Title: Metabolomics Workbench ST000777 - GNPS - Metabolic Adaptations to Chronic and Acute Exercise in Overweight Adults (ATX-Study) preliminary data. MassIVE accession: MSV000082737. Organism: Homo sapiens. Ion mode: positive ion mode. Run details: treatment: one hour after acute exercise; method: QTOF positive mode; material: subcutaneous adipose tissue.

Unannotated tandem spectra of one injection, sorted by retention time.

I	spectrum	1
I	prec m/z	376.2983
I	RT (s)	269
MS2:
88.1120 / 0.19
236.1321 / 0.20
255.9690 / 0.32
256.9657 / 0.63
302.1826 / 0.11
359.3141 / 1.00

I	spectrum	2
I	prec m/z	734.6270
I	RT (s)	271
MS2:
285.1596 / 0.05
397.2923 / 1.00
609.2634 / 0.06
734.6252 / 0.52

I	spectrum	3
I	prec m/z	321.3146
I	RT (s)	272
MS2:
84.0853 / 0.09
149.0221 / 0.04
261.0258 / 0.11
321.3132 / 1.00

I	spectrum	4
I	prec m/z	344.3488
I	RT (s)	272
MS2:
98.9862 / 0.11
133.0857 / 0.03
152.0609 / 0.09
174.9915 / 0.07
215.0243 / 0.09
250.9995 / 0.12
251.0474 / 0.07
327.0076 / 0.23
327.0774 / 1.00
327.2088 / 0.10
344.3503 / 0.97

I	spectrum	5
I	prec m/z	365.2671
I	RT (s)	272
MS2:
57.0716 / 0.01
138.9566 / 0.02
156.9656 / 0.07
321.2453 / 0.12
365.2703 / 1.00

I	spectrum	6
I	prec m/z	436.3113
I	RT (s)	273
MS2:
149.0229 / 0.65
213.9383 / 0.05
271.9418 / 0.07
271.9670 / 0.11
279.1590 / 0.11
373.9903 / 0.08
376.2871 / 0.48
391.2841 / 0.74
419.3017 / 0.09
436.3094 / 1.00

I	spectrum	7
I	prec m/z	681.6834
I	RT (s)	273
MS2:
344.3515 / 1.00
489.4441 / 0.03
552.3384 / 0.13
664.4609 / 0.14
681.6796 / 0.43

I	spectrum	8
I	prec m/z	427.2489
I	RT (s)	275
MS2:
164.9838 / 0.10
179.0015 / 0.20
259.0743 / 0.03
263.0606 / 0.03
288.9236 / 0.03
304.9536 / 0.04
315.1791 / 0.07
323.0236 / 0.06
338.9681 / 0.05
366.9423 / 0.08
367.0031 / 0.05
367.0396 / 0.04
410.4045 / 0.09
427.2526 / 1.00

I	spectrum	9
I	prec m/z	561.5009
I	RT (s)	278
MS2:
73.0378 / 0.01
88.1145 / 0.02
123.1169 / 0.02
392.3416 / 0.02
392.8372 / 0.01
470.4180 / 0.01
478.2689 / 0.01
488.3951 / 0.02
488.4202 / 0.03
501.3235 / 0.03
516.3597 / 0.01
543.4742 / 0.01
561.4992 / 1.00

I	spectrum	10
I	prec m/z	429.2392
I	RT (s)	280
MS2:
88.1167 / 0.08
272.1563 / 0.07
280.9012 / 0.03
286.9335 / 0.02
429.2388 / 1.00

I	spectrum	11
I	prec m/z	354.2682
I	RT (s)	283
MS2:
84.0833 / 0.06
88.1143 / 0.27
180.9785 / 0.02
205.1078 / 0.12
207.1039 / 0.17
225.1118 / 0.15
227.1419 / 0.08
294.2084 / 0.03
337.3121 / 0.13
354.2675 / 1.00

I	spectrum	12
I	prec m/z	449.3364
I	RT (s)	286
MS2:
59.0631 / 0.27
330.9845 / 0.03
350.3416 / 0.05
449.3412 / 1.00

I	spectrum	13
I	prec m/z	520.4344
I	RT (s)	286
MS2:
102.1297 / 0.37
102.1398 / 0.05
520.4310 / 1.00

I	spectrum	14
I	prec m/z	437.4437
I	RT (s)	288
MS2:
88.1116 / 0.26
149.0218 / 0.55
150.0188 / 0.13
150.0261 / 0.30
168.0344 / 0.12
256.9619 / 0.33
280.1661 / 0.24
354.2000 / 0.14
377.2010 / 0.11
377.2345 / 0.14
377.3154 / 0.11
392.2898 / 1.00
420.3151 / 0.68
437.4425 / 0.70

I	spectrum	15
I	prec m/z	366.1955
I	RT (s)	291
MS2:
88.1140 / 0.30
201.0416 / 0.12
204.9377 / 0.05
254.9549 / 0.07
279.0943 / 1.00

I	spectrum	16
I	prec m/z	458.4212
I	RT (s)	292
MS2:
98.0980 / 0.01
132.1433 / 0.15
174.1422 / 0.06
325.3072 / 0.30
398.3001 / 0.19
441.3363 / 0.15
458.4155 / 1.00

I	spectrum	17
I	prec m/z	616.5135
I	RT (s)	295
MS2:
407.3597 / 0.03
497.1421 / 0.03
498.1418 / 0.02
498.1796 / 0.05
557.1611 / 0.38
572.2875 / 0.05
616.5131 / 1.00

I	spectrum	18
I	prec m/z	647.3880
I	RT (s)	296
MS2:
88.1144 / 0.02
647.3876 / 1.00

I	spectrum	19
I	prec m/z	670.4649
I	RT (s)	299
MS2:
88.1110 / 0.01
105.0720 / 0.06
119.0924 / 0.04
279.0932 / 0.05
385.2922 / 0.10
501.3570 / 0.05
519.3589 / 0.02
519.3732 / 0.11
555.3849 / 0.06
625.3935 / 0.10
625.4169 / 0.22
653.4313 / 0.13
653.4692 / 0.04
670.4668 / 1.00

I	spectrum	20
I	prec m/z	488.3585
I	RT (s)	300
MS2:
57.0745 / 0.02
133.0808 / 0.02
177.1077 / 0.04
233.1893 / 0.05
253.1391 / 0.02
277.2166 / 0.04
327.2616 / 0.02
340.0491 / 0.02
359.1971 / 0.03
359.2079 / 0.11
471.3303 / 0.36
488.3545 / 1.00

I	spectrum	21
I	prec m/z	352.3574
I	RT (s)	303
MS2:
86.0965 / 0.01
88.1139 / 0.03
157.1210 / 0.03
231.9271 / 0.02
269.0710 / 0.01
269.1196 / 0.01
279.0937 / 0.09
292.0514 / 0.04
334.3264 / 0.03
352.3554 / 1.00

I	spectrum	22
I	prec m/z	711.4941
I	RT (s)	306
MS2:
59.0617 / 0.05
59.0688 / 0.05
651.1644 / 0.03
711.4915 / 1.00

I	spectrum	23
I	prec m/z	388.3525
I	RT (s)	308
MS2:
88.1137 / 0.08
111.0389 / 0.11
129.0517 / 0.10
147.0668 / 0.13
241.1843 / 0.13
259.1840 / 0.29
328.1001 / 0.12
353.2056 / 0.12
355.0689 / 0.08
371.2159 / 0.25
371.2301 / 0.47
371.3075 / 0.33
371.3272 / 0.26
388.3512 / 1.00

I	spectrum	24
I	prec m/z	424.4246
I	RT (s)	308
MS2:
59.0622 / 0.28
88.1075 / 0.09
88.1165 / 0.34
89.0612 / 0.29
89.0666 / 0.04
133.0851 / 0.27
149.0159 / 0.11
185.1528 / 0.06
195.1263 / 0.20
239.1370 / 0.58
239.1533 / 1.00
407.3474 / 0.47

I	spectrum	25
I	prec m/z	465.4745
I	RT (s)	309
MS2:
74.0990 / 1.00
75.1046 / 0.16
88.1130 / 0.55
100.1104 / 0.14
257.0321 / 0.15
405.2321 / 0.09
405.3714 / 0.09
465.4776 / 0.40

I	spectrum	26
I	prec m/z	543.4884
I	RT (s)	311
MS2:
88.1149 / 0.01
197.9790 / 0.01
208.0016 / 0.01
225.0040 / 0.01
225.0153 / 0.01
254.0396 / 0.02
404.3467 / 0.01
470.4013 / 0.13
508.3433 / 0.12
541.7584 / 0.01
543.4876 / 1.00

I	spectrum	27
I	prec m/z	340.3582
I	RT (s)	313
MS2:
57.0724 / 0.08
73.0302 / 0.09
88.1140 / 0.05
101.0612 / 0.02
102.0966 / 0.03
102.1270 / 0.06
103.0401 / 0.02
113.1299 / 0.02
133.0792 / 0.02
165.0919 / 0.04
211.0967 / 0.36
256.1366 / 0.02
323.2127 / 0.04
340.3565 / 1.00

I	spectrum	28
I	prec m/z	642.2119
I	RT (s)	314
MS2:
237.0786 / 0.16
266.9982 / 0.07
281.0542 / 0.13
313.2744 / 0.08
341.0255 / 0.08
355.0685 / 0.64
355.0892 / 0.07
371.1006 / 0.72
429.0828 / 0.16
445.1242 / 0.19
517.4631 / 0.07
593.1522 / 0.37
607.1599 / 0.11
642.2089 / 1.00

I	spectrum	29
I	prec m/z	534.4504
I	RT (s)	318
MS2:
69.0368 / 0.04
88.1121 / 0.26
106.0834 / 0.03
397.0552 / 0.12
439.1258 / 0.06
499.2157 / 0.21
534.4532 / 1.00

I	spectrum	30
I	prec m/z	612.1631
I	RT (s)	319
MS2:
207.0298 / 0.07
223.0560 / 0.04
223.0679 / 0.11
281.0426 / 0.10
281.0527 / 0.30
281.0771 / 0.04
297.0874 / 0.53
299.0593 / 0.06
355.0667 / 0.57
487.0661 / 0.08
517.4817 / 0.23
595.1380 / 0.04
595.1570 / 0.07
612.1628 / 1.00
